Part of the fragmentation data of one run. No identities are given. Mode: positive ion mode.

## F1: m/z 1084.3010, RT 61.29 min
{"mass_to_charge": [267.0061,280.9865,341.0944,355.0570,371.0613,429.1368,445.1529,502.9330,836.7130,1065.8925],
 "I": [392,510,400,933,775,747,999,416,333,553]}

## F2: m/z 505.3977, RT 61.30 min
{"mass_to_charge": [281.1088,283.1751,417.2206,442.3312,445.3750,447.3074,460.3074,469.5083,487.5775,488.4450],
 "I": [146,116,127,125,185,129,334,109,999,188]}

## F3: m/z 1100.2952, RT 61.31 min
{"mass_to_charge": [575.3708,605.3661,783.6436,835.6196,1039.6062,1041.1427,1042.8875,1058.7047,1082.0519,1082.9154],
 "I": [459,411,469,405,932,459,627,405,999,850]}

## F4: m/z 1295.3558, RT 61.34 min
{"mass_to_charge": [342.0598,355.1208,431.1732,503.1526,665.2705,991.8905,1043.1395,1260.0884,1261.4225,1278.0297],
 "I": [231,190,181,177,118,116,130,175,999,242]}

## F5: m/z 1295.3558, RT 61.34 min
{"mass_to_charge": [355.2081,429.2397,445.9263,503.1609,504.0177,987.9473,1109.8896,1249.5214,1260.4698,1263.4066],
 "I": [248,315,143,317,284,155,233,156,999,209]}

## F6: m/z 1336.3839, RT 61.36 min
{"mass_to_charge": [577.6793,711.6420,754.8571,763.7795,774.4916,864.7651,973.7957,1088.5294,1152.0753,1248.3131],
 "I": [833,947,951,804,999,797,631,672,869,635]}

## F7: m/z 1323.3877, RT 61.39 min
{"mass_to_charge": [281.1378,341.1455,342.9479,355.1216,429.2156,430.2236,503.1579,651.5493,1260.3567,1261.3420],
 "I": [213,246,233,579,956,497,864,204,409,999]}

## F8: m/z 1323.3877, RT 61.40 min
{"mass_to_charge": [281.1170,355.1827,356.1508,429.1152,430.2198,445.1497,503.2003,504.1379,1259.7671,1260.5197],
 "I": [378,999,422,659,461,440,440,266,367,296]}

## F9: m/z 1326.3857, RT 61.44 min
{"mass_to_charge": [355.1364,357.0991,429.0176,431.2192,521.3495,801.9595,931.8287,1246.6296,1263.0074,1263.6345],
 "I": [380,620,460,314,358,270,332,274,999,751]}

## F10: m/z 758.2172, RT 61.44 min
{"mass_to_charge": [149.0442,184.0723,221.0833,225.0418,281.0500,299.0605,341.0164,355.0684,359.0271,415.0350],
 "I": [719,619,415,340,712,999,445,372,724,448]}

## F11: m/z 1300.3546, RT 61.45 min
{"mass_to_charge": [1299.4619,1300.4524],
 "I": [541,999]}

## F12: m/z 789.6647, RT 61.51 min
{"mass_to_charge": [184.0806,185.0437,186.0066,604.6024,771.7812],
 "I": [999,201,54,49,145]}

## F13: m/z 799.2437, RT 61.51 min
{"mass_to_charge": [184.0270,184.8463,657.7236,658.6267,739.6100,740.5869,755.6262,756.6780,780.7671,781.7375],
 "I": [999,38,198,69,243,75,67,54,32,281]}

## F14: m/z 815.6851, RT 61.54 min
{"mass_to_charge": [184.0513,185.0405,186.0832,796.7377,797.7859],
 "I": [999,201,41,131,169]}

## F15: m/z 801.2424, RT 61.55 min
{"mass_to_charge": [184.0468,185.1087,659.6711,660.6896,741.6796,742.6855,757.6261,758.6860,782.9038,783.9006],
 "I": [999,173,920,850,194,108,200,102,275,230]}

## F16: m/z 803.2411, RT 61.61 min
{"mass_to_charge": [183.9782,661.6826,662.7046,679.7026,743.5946,744.6884,759.5599,760.6545,784.7396,785.7101],
 "I": [999,202,86,131,83,89,528,251,75,62]}

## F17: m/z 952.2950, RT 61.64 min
{"mass_to_charge": [236.9876,311.0425,607.1573,681.1436,903.2365,933.7913,934.8073],
 "I": [145,23,31,78,999,22,32]}

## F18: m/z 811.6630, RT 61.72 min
{"mass_to_charge": [184.0368,627.6738,628.6567,670.7164,750.9291,751.7041,752.6292,753.4690,793.7605],
 "I": [137,53,38,44,108,999,501,25,30]}

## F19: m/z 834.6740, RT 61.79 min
{"mass_to_charge": [446.3512,649.5970,652.6466,747.6173,774.7134,775.6658,776.6797,777.3927,816.7397],
 "I": [55,136,60,97,287,260,999,37,36]}

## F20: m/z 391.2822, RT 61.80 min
{"mass_to_charge": [113.0954,148.9472,166.9963,261.0572,279.1157,373.2937],
 "I": [290,928,207,216,999,102]}

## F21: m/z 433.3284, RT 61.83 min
{"mass_to_charge": [85.0998,127.0518,141.0873,275.1170,289.0814,293.1717,307.2069,320.9468,322.9621,415.4054],
 "I": [323,514,624,999,954,313,237,397,266,208]}

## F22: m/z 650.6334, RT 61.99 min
{"mass_to_charge": [184.1254,456.4017,587.5409,594.4305,605.6577,614.7238,632.6451,633.6345],
 "I": [20,21,41,148,99,38,999,105]}

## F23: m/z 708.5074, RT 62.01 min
{"mass_to_charge": [184.0722,185.0750,383.1404,439.2006,495.2631,551.3249,607.3868],
 "I": [97,24,23,207,999,408,87]}

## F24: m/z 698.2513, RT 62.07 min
{"mass_to_charge": [149.0440,221.0831,225.0416,239.0935,281.0495,295.1016,299.0601,311.2927,312.2962,369.1194],
 "I": [572,999,779,445,353,373,466,801,725,156]}

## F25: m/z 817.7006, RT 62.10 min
{"mass_to_charge": [184.0656,185.0292,186.0103,757.7040,758.7554,774.6501,798.8083,799.8511],
 "I": [999,231,86,31,48,22,99,146]}

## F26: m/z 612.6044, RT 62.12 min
{"mass_to_charge": [264.2543,264.8635,355.0985,357.0853,366.3928,595.6472],
 "I": [999,75,20,33,50,20]}

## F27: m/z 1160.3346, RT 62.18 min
{"mass_to_charge": [341.1104,355.0927,356.1497,429.1530,430.1699,503.2134,504.2136,1111.1865,1112.2764,1126.3802],
 "I": [149,425,118,335,228,141,124,208,999,330]}

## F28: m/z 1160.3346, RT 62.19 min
{"mass_to_charge": [281.0410,324.9694,340.9836,355.0525,429.0723,503.2082,577.2446,1110.0342,1111.2716,1125.2842],
 "I": [152,69,153,578,825,186,74,81,999,407]}

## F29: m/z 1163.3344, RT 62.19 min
{"mass_to_charge": [281.0329,282.1065,355.1626,356.0727,429.0580,430.1614,431.1400,1113.4274,1114.3597,1128.3986],
 "I": [148,137,314,163,168,338,262,194,999,326]}

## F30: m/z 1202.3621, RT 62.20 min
{"mass_to_charge": [715.9543,835.8809,1030.2350,1085.3423,1143.9077,1144.9117,1158.9187,1167.2415,1185.0881,1185.8015],
 "I": [377,426,544,522,743,898,581,565,999,492]}

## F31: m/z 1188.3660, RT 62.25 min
{"mass_to_charge": [341.0988,342.1381,355.1077,356.1977,429.1556,430.1698,446.1566,503.2000,1112.2852,1126.4369],
 "I": [372,179,999,316,954,577,169,240,368,359]}

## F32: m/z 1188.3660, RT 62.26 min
{"mass_to_charge": [280.9532,340.9877,355.0509,371.1312,429.0746,445.1951,503.1204,1111.3608,1125.4353,1170.0853],
 "I": [218,183,884,107,999,101,291,325,213,68]}

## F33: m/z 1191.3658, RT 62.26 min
{"mass_to_charge": [341.0300,354.9934,356.1232,357.2007,429.1405,430.0721,431.1431,503.2325,1114.2644,1128.2543],
 "I": [598,668,990,734,999,892,911,468,622,663]}

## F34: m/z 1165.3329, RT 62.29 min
{"mass_to_charge": [355.1240,356.0899,357.1330,358.0894,429.0688,430.1255,431.0919,432.1334,1116.1865,1130.3883],
 "I": [137,102,134,96,143,99,259,144,999,361]}

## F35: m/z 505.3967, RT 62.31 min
{"mass_to_charge": [281.0881,282.1069,283.1234,417.2753,447.3490,459.4599,460.4091,486.5699,487.4953,488.5181],
 "I": [310,182,275,217,141,226,265,131,999,163]}

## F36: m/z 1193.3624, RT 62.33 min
{"mass_to_charge": [356.2802,357.1669,429.1251,431.2799,432.1411,447.2411,1116.4288,1130.3617,1132.4847,1175.1412],
 "I": [487,757,509,979,718,363,999,637,380,659]}

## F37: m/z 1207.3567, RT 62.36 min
{"mass_to_charge": [731.5298,760.3409,821.5637,878.8202,905.5720,1106.9801,1119.2238,1146.6027,1189.4541,1190.1901],
 "I": [250,474,283,265,244,348,467,360,833,999]}

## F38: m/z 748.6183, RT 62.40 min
{"mass_to_charge": [184.0308,364.2649,385.2859,605.6458,607.6414,624.6527,703.6387,730.6846],
 "I": [999,224,85,24,137,32,56,77]}

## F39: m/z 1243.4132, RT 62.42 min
{"mass_to_charge": [640.6176,794.8660,837.7488,856.9333,878.7803,1085.1996,1098.7682,1183.7356,1226.2665,1227.0046],
 "I": [384,303,279,337,278,272,305,299,999,567]}

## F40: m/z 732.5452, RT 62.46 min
{"mass_to_charge": [183.9861,364.2487,365.2772,369.3588,392.3174,393.3148,420.3266,591.6226,714.6680,715.6442],
 "I": [999,582,52,186,116,59,249,317,193,116]}

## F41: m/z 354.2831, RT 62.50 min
{"mass_to_charge": [103.0682,175.0688,267.0326,337.2823],
 "I": [999,722,24,321]}

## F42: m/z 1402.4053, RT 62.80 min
{"mass_to_charge": [645.6176,797.9160,886.6901,1008.1201,1061.6470,1084.8904,1270.1511,1342.1833,1346.9957,1384.4919],
 "I": [469,294,813,943,419,530,999,772,260,549]}

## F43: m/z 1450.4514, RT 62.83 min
{"mass_to_charge": [506.2083,856.7355,868.7660,876.9546,929.6125,1233.4327,1313.8351,1368.3567,1407.7302,1433.4296],
 "I": [509,578,469,422,345,622,531,521,547,999]}

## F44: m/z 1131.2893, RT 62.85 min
{"mass_to_charge": [355.0510,356.0916,357.0214,371.1222,372.1924,373.0738,429.1997,431.1440,445.2642,447.1172],
 "I": [922,555,591,999,384,467,473,437,767,357]}

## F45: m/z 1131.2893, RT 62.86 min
{"mass_to_charge": [281.0664,341.0723,355.0541,356.0767,371.1328,372.1261,429.1212,430.1429,445.1368,446.1984],
 "I": [360,518,999,653,633,398,578,417,846,605]}

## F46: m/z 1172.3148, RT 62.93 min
{"mass_to_charge": [838.8875,847.9569,904.2827,1063.7089,1088.5583,1092.0481,1115.0897,1129.0607,1155.1603,1156.0686],
 "I": [424,297,397,304,403,335,376,425,999,434]}

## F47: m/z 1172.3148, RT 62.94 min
{"mass_to_charge": [547.4313,810.0184,914.1829,919.6545,1113.1730,1114.6130,1125.9690,1126.9181,1127.8414,1154.0308],
 "I": [138,229,154,178,347,225,187,999,233,487]}

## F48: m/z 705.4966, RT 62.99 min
{"mass_to_charge": [184.0723,327.0768,453.2171,579.3573,705.4973],
 "I": [43,250,671,999,799]}

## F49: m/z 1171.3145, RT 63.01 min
{"mass_to_charge": [835.8625,1083.1045,1110.7769,1111.8810,1112.9453,1125.0155,1125.9214,1126.8909,1153.2074,1154.0619],
 "I": [68,95,140,103,157,102,999,92,236,117]}

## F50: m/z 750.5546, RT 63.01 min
{"mass_to_charge": [146.9811,184.0724,185.0760,186.0766,327.0768,453.2171,579.3571,626.5812,705.4972],
 "I": [38,308,70,27,54,252,672,163,999]}

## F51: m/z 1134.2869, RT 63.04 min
{"mass_to_charge": [280.9686,355.0935,356.0908,357.0699,371.0715,372.1004,373.0929,446.1899,447.1400,448.1940],
 "I": [512,870,702,937,666,595,999,694,891,510]}

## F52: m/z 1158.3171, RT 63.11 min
{"mass_to_charge": [341.1136,355.1529,445.1512,835.7845,1098.9615,1099.9241,1100.9493,1140.9071,1141.7579,1142.3663],
 "I": [272,539,252,261,402,551,457,999,475,381]}

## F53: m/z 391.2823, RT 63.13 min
{"mass_to_charge": [113.0934,148.9520,166.9916,233.0944,261.0197,279.1264,373.2685],
 "I": [326,894,226,26,217,999,109]}

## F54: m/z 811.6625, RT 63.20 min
{"mass_to_charge": [184.0083,392.3161,627.6028,628.6401,670.6942,750.7638,751.7047,752.6470,753.6056,793.7344],
 "I": [185,21,58,47,122,50,791,999,33,65]}

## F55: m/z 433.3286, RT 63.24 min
{"mass_to_charge": [85.1044,127.0650,141.0386,275.0876,289.0895,293.1416,307.1494,320.9297,322.8938,415.3330],
 "I": [316,648,650,999,990,340,259,343,308,225]}

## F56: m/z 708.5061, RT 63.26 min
{"mass_to_charge": [409.3914,411.3890,437.4009,575.5740,581.4778,582.4668,607.4679,663.5120,664.2885,691.6678],
 "I": [233,33,323,350,38,25,49,999,52,96]}

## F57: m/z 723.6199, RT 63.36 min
{"mass_to_charge": [184.0945,599.6464,625.6652,660.6562,664.5730,667.7764,678.6300,691.6971,705.6735,706.6301],
 "I": [180,999,314,198,214,240,233,210,703,265]}

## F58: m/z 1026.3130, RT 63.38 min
{"mass_to_charge": [104.9351,223.0623,237.0780,382.4485,389.2539,415.2699,417.2836,432.3726,660.9503,906.3029],
 "I": [38,138,999,38,58,121,68,43,40,46]}

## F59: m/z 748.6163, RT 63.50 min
{"mass_to_charge": [184.0321,364.2739,385.2910,605.7042,607.6705,624.7529,703.7849,730.0364,730.7318,731.7213],
 "I": [999,200,82,27,107,28,33,22,61,23]}

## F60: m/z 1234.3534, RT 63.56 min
{"mass_to_charge": [340.9828,356.1884,830.6400,983.2882,1073.6143,1082.3234,1147.8760,1178.8047,1186.3264,1200.2366],
 "I": [229,282,233,211,229,327,214,218,306,999]}

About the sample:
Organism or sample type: Mus musculus
Acquired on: LTQ Orbitrap Velos Pro
Time: 1 days
Method: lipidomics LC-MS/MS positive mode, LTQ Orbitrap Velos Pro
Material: lung
Dataset: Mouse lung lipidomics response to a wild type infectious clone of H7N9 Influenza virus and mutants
